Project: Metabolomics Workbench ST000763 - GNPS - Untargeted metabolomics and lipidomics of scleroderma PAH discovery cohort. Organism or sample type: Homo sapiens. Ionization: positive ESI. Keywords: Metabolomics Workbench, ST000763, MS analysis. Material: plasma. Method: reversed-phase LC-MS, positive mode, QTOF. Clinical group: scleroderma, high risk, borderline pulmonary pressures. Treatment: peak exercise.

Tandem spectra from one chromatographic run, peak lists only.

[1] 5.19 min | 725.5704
BEGIN PEAKS
184.0722,49
540.4745,89
541.4781,195
542.4804,571
665.4678,160
666.4744,999
723.2387,26
END PEAKS

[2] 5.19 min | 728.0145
BEGIN PEAKS
184.0737,88
280.2624,18
360.9878,8
368.7550,25
469.2809,34
469.7855,23
500.4733,65
500.5018,24
518.4748,24
518.4969,66
698.4928,88
728.0205,999
END PEAKS

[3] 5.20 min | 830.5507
BEGIN PEAKS
184.0740,212
185.0750,25
219.1803,38
247.1718,15
338.1274,68
388.1862,18
662.3495,60
685.4713,73
685.4999,36
730.4527,25
770.4791,52
772.5371,397
772.5679,127
774.4529,39
774.4788,52
830.5485,999
END PEAKS

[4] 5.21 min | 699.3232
BEGIN PEAKS
184.0704,519
184.0824,115
675.5284,331
682.4038,999
697.5469,729
END PEAKS

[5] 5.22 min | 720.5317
BEGIN PEAKS
184.0736,48
185.0751,10
262.2540,6
280.2606,12
461.7893,19
500.4817,64
518.4929,71
519.4980,6
636.3965,6
650.4246,10
680.4409,21
690.9998,60
691.5021,6
720.5338,999
END PEAKS

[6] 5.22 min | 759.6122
BEGIN PEAKS
184.0740,279
701.5594,999
759.6089,175
END PEAKS

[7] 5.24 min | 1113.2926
BEGIN PEAKS
540.4739,62
541.4886,45
664.4712,168
665.4691,51
723.5400,923
724.5466,183
725.5546,48
802.5032,82
863.4973,25
1052.7552,21
1081.8127,19
1082.3033,227
1082.7982,55
1083.3040,27
1113.3015,999
END PEAKS

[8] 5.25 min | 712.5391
BEGIN PEAKS
184.0728,303
500.4910,22
518.5014,21
529.4796,44
540.4732,189
541.4722,22
653.4735,95
664.4644,317
695.5109,49
701.5582,823
702.5541,46
702.5807,20
712.5386,999
END PEAKS

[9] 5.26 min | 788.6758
BEGIN PEAKS
184.0731,259
701.5587,999
723.5443,35
END PEAKS

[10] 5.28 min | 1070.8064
BEGIN PEAKS
500.4903,16
518.4935,16
621.3545,58
664.4532,19
679.3906,53
679.4078,32
680.3908,83
680.4284,37
720.5110,17
720.5397,38
720.5532,20
723.5404,87
724.5337,38
724.5615,36
725.5766,19
812.0723,60
1021.5028,15
1070.8070,999
END PEAKS

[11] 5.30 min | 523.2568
BEGIN PEAKS
77.0379,9
88.1170,8
107.0506,75
115.0518,16
117.0759,9
131.0541,29
131.0859,51
141.0685,17
144.0518,35
144.0587,13
145.0589,25
159.0218,59
159.0797,329
215.0849,105
253.1226,48
523.2598,999
END PEAKS

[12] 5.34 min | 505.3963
BEGIN PEAKS
59.0637,498
392.3006,54
422.1940,56
470.3720,119
505.3957,999
END PEAKS

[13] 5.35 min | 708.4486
BEGIN PEAKS
88.1133,999
184.0743,83
259.2053,44
280.2665,68
495.4950,60
525.5067,145
593.5007,55
621.3365,172
621.3676,67
649.4843,92
649.5062,52
679.0137,82
706.1542,156
END PEAKS

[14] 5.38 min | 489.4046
BEGIN PEAKS
59.0620,142
99.0938,38
133.0842,44
165.0959,85
204.9777,54
429.3736,59
472.2780,82
489.4026,999
END PEAKS

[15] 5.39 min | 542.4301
BEGIN PEAKS
114.0673,358
196.9705,166
206.9937,53
222.9956,147
225.0054,437
235.0238,104
253.0395,186
495.3003,82
507.3361,822
525.3603,42
542.4321,999
END PEAKS

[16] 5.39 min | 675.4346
BEGIN PEAKS
184.0726,999
615.1595,22
616.1891,22
617.1540,45
617.1868,73
657.5405,46
END PEAKS

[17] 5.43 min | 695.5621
BEGIN PEAKS
86.0990,6
413.2577,5
482.4883,29
488.4919,8
506.4905,6
512.5020,126
580.5369,131
636.4928,241
695.5645,999
END PEAKS

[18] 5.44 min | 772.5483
BEGIN PEAKS
184.0736,114
529.4631,7
653.4760,27
669.4323,5
711.5449,13
712.5414,114
772.5461,999
END PEAKS

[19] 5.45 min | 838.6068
BEGIN PEAKS
184.0728,94
753.5421,22
780.5504,999
838.6068,203
END PEAKS

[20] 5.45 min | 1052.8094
BEGIN PEAKS
184.0730,66
711.5274,48
796.5345,68
1052.8031,999
END PEAKS

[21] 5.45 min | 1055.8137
BEGIN PEAKS
104.1097,22
528.4730,164
652.4700,287
711.5369,999
752.5364,59
753.5202,59
776.5032,40
826.5128,41
1055.8186,398
END PEAKS

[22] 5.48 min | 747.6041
BEGIN PEAKS
124.9997,7
184.0728,356
559.4926,8
569.4654,20
682.4624,8
683.4745,8
689.5580,211
693.4635,10
729.5706,11
729.5821,10
729.6023,30
730.5383,34
741.5602,40
742.5579,42
745.0560,7
747.6006,999
END PEAKS

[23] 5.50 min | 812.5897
BEGIN PEAKS
184.0742,139
752.5176,26
754.5386,999
812.5892,297
END PEAKS

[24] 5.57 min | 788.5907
BEGIN PEAKS
184.0728,175
730.5358,999
788.5853,306
END PEAKS

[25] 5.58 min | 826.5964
BEGIN PEAKS
184.0735,107
621.4849,52
643.4675,806
767.4608,999
808.5848,320
END PEAKS

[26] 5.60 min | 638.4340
BEGIN PEAKS
88.1133,269
223.0542,21
271.2057,20
279.1153,33
335.1753,37
453.1236,42
509.1848,189
565.2482,143
621.3094,931
638.4325,999
END PEAKS

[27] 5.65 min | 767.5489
BEGIN PEAKS
146.9827,22
184.0736,239
573.4829,37
584.4897,52
595.4553,42
595.4769,84
595.4957,31
708.4956,128
719.4670,54
719.4894,60
750.5391,22
756.5515,999
757.5603,85
767.5506,775
END PEAKS

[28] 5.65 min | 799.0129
BEGIN PEAKS
71.0857,45
149.0271,198
184.0727,999
391.2713,320
391.2897,961
614.5275,401
739.4444,147
780.5369,151
END PEAKS

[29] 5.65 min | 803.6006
BEGIN PEAKS
203.1433,24
219.1749,999
220.1783,815
221.1809,217
620.4700,52
730.4675,45
744.4647,64
786.5299,350
END PEAKS

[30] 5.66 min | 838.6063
BEGIN PEAKS
184.0730,133
778.5327,22
780.5522,999
838.6047,225
END PEAKS

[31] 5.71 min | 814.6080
BEGIN PEAKS
184.0734,122
631.4647,27
755.4621,30
756.5521,999
814.5992,181
END PEAKS

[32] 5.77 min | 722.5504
BEGIN PEAKS
184.0724,19
264.2708,7
280.2635,14
346.0155,8
462.7949,20
502.4996,70
503.5072,8
520.5076,89
521.5173,10
652.4288,7
682.4496,31
693.0129,75
693.5129,17
703.5773,11
720.2404,7
722.5472,999
END PEAKS

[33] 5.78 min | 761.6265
BEGIN PEAKS
184.0733,270
703.5748,999
761.6163,202
END PEAKS

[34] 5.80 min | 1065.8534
BEGIN PEAKS
184.0739,154
542.4967,43
666.4624,55
666.4894,92
703.5729,999
704.5770,87
725.5576,603
726.5645,87
1065.8446,272
END PEAKS

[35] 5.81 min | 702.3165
BEGIN PEAKS
184.0739,999
185.0797,76
281.0521,35
308.3054,208
355.0602,39
371.0985,94
522.5121,64
684.5254,55
685.4618,183
685.5631,110
END PEAKS

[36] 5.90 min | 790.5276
BEGIN PEAKS
184.0728,283
369.3515,999
386.3847,21
404.3874,372
605.5362,46
607.4611,49
649.5084,83
649.5343,31
703.5735,25
731.4532,66
732.5505,262
751.5664,46
752.5703,31
END PEAKS

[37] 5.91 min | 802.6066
BEGIN PEAKS
184.0730,275
219.1743,637
220.1779,261
603.5396,28
619.4695,165
729.4663,31
743.4599,176
744.5497,999
785.5291,145
END PEAKS

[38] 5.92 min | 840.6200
BEGIN PEAKS
184.0736,133
782.5668,999
840.6111,260
END PEAKS

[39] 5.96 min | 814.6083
BEGIN PEAKS
184.0731,195
341.3054,43
342.3102,52
343.3128,31
627.5324,141
628.5369,192
629.5410,999
673.5165,113
756.5519,262
END PEAKS

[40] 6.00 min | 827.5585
BEGIN PEAKS
184.0743,999
219.1767,206
245.1933,185
436.3560,155
437.3521,159
478.3304,250
550.3246,435
551.3311,89
552.3165,85
625.5008,100
628.5399,100
769.5652,259
782.5548,133
806.5634,743
807.5652,130
809.5750,81
809.6411,157
810.5251,211
END PEAKS

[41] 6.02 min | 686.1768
BEGIN PEAKS
207.0230,21
207.0378,59
221.0867,29
223.0627,116
267.0005,148
281.0511,273
297.0779,155
355.0704,999
371.1028,537
373.0813,84
429.0876,212
447.0869,31
END PEAKS

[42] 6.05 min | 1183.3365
BEGIN PEAKS
184.0721,94
645.4802,151
717.5809,73
718.6028,121
729.5706,70
730.6097,34
732.5508,164
732.5834,39
751.5796,68
754.5258,260
755.5383,61
769.4576,81
806.5672,571
807.5686,125
828.5513,999
829.5432,110
829.5792,50
1183.3341,438
END PEAKS

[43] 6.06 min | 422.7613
BEGIN PEAKS
163.0130,45
367.1936,999
419.2527,79
422.7629,283
END PEAKS

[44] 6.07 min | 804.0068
BEGIN PEAKS
184.0737,654
185.0766,90
599.5137,41
621.4802,203
745.4832,225
758.5674,30
782.5673,738
783.5715,999
784.5728,371
801.9883,24
END PEAKS

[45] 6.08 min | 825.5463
BEGIN PEAKS
184.0728,54
367.2057,9
478.3293,79
550.3277,107
623.5036,23
642.5106,40
661.4202,12
697.4124,18
739.5760,26
740.5510,10
766.5059,32
767.5701,91
785.4426,20
806.5629,53
807.5698,20
808.5417,15
808.5732,65
825.5441,999
END PEAKS

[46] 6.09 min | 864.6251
BEGIN PEAKS
184.0730,102
522.5200,26
540.5341,49
806.5654,999
864.6196,244
END PEAKS

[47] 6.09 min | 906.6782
BEGIN PEAKS
629.5471,999
889.5701,137
END PEAKS

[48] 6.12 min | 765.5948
BEGIN PEAKS
184.0726,311
185.0728,47
338.2891,22
525.3206,30
576.5107,39
580.5327,36
623.5024,84
624.5059,999
706.5119,27
END PEAKS

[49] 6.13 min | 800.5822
BEGIN PEAKS
184.0724,247
226.0862,16
717.5770,14
758.5554,65
782.5222,22
782.5669,539
783.5623,95
783.5899,94
784.5732,105
800.5765,999
END PEAKS

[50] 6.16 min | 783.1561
BEGIN PEAKS
86.0981,20
125.0000,51
184.0729,999
185.0761,201
781.0667,45
END PEAKS

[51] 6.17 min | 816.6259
BEGIN PEAKS
184.0724,160
758.5690,999
END PEAKS

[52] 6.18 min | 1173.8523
BEGIN PEAKS
184.0728,182
721.4672,116
758.5670,999
759.5728,303
771.4955,88
780.5553,837
781.5458,472
782.5245,90
782.5578,360
783.5763,207
805.5461,143
805.5784,82
806.5596,110
808.5851,431
809.6147,92
830.5627,346
831.5619,259
1173.8582,145
END PEAKS

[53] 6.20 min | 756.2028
BEGIN PEAKS
124.9977,24
184.0726,999
185.0771,123
END PEAKS

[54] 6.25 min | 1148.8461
BEGIN PEAKS
184.0731,143
185.0747,27
721.4810,39
721.6270,52
730.5721,26
746.5707,53
758.5688,999
759.5626,273
780.5464,563
781.5495,324
781.5756,120
782.5589,215
784.5734,75
784.5971,68
786.5553,27
808.5693,122
1148.8499,124
END PEAKS

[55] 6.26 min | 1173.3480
BEGIN PEAKS
184.0742,219
597.4763,124
721.4678,191
746.5735,342
758.5684,999
759.5672,220
780.5469,950
781.5538,328
782.5653,243
784.5746,372
784.6084,246
785.5849,155
804.5387,316
806.5756,374
808.5845,458
830.5366,143
830.5732,471
1173.3591,290
END PEAKS

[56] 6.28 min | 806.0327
BEGIN PEAKS
146.9814,33
184.0734,637
185.0786,32
601.5216,82
621.4633,34
623.5006,307
747.4885,380
747.5756,22
784.5798,602
785.5824,999
786.5897,425
803.9752,29
END PEAKS

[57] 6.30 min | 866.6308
BEGIN PEAKS
184.0740,111
606.5532,63
808.5860,999
866.6353,289
END PEAKS

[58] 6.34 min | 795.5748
BEGIN PEAKS
184.0739,217
601.5164,24
623.4980,118
654.5527,32
747.4909,140
784.5862,999
785.5898,140
786.5844,28
END PEAKS

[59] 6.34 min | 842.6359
BEGIN PEAKS
184.0733,137
784.5836,999
842.6312,297
END PEAKS

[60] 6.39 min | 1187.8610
BEGIN PEAKS
184.0739,95
623.5018,39
747.4910,43
772.5804,170
773.5655,20
773.5957,54
784.5792,999
785.5880,411
806.5618,748
807.5671,346
808.5805,71
1187.8613,356
END PEAKS

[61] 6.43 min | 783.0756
BEGIN PEAKS
124.9999,29
184.0730,999
185.0758,63
758.5718,25
766.5718,23
780.5433,21
781.5567,28
783.0662,79
END PEAKS

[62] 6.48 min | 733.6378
BEGIN PEAKS
124.9997,28
184.0736,999
185.0765,339
186.0781,136
715.6005,54
END PEAKS

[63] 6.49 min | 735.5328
BEGIN PEAKS
86.0977,20
125.0003,57
184.0728,999
185.0760,342
733.2261,54
END PEAKS

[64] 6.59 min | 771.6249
BEGIN PEAKS
184.0739,473
185.0765,84
186.0788,36
504.3372,22
577.5139,40
599.4991,109
723.4939,139
760.5835,999
761.5857,171
762.5899,28
763.5955,34
END PEAKS

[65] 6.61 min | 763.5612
BEGIN PEAKS
125.0008,32
184.0741,999
185.0771,473
186.0783,358
187.0809,54
761.1513,41
END PEAKS

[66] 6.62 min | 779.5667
BEGIN PEAKS
184.0725,20
445.2623,6
478.3282,88
491.3021,14
504.3437,94
577.5140,32
580.5377,11
596.5347,66
638.4308,14
638.5364,7
651.4343,36
651.9348,11
666.2706,7
720.5266,106
739.4502,25
760.5860,47
761.5839,13
779.5630,999
END PEAKS

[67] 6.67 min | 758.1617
BEGIN PEAKS
124.9997,25
184.0733,999
185.0762,50
END PEAKS

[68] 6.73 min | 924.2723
BEGIN PEAKS
223.0652,34
266.9957,44
281.0503,56
297.0817,21
341.0130,104
355.0697,249
371.1060,225
429.0905,212
445.1208,132
503.1162,54
506.3575,27
577.1234,21
834.5834,39
834.6173,37
837.6063,88
889.2231,126
889.2552,56
924.2700,999
END PEAKS

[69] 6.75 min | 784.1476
BEGIN PEAKS
124.9998,27
184.0733,999
185.0775,49
END PEAKS

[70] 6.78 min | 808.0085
BEGIN PEAKS
184.0733,365
185.0766,44
625.5125,70
749.5168,51
786.5999,835
787.6035,999
788.6003,463
END PEAKS

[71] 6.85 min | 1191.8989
BEGIN PEAKS
184.0731,140
749.5106,31
750.5217,40
761.5917,20
786.5996,926
787.6014,726
788.6045,302
789.6048,79
808.5835,454
809.5820,575
810.5946,557
811.5970,200
812.6182,54
836.6150,44
1191.8824,999
END PEAKS

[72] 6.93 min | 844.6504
BEGIN PEAKS
184.0735,149
786.5992,999
END PEAKS

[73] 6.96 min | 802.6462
BEGIN PEAKS
184.0733,560
185.0769,112
186.0782,25
219.1753,53
220.1800,27
361.2811,34
603.5302,37
661.5662,24
744.5877,999
768.5797,34
769.5908,56
770.6105,32
774.6055,84
775.6021,88
786.5948,32
792.5820,24
END PEAKS

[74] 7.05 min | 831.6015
BEGIN PEAKS
184.0734,238
185.0795,45
648.4944,34
648.5575,23
744.5851,72
744.6025,43
772.5228,56
772.5757,21
772.6201,108
773.6282,999
END PEAKS
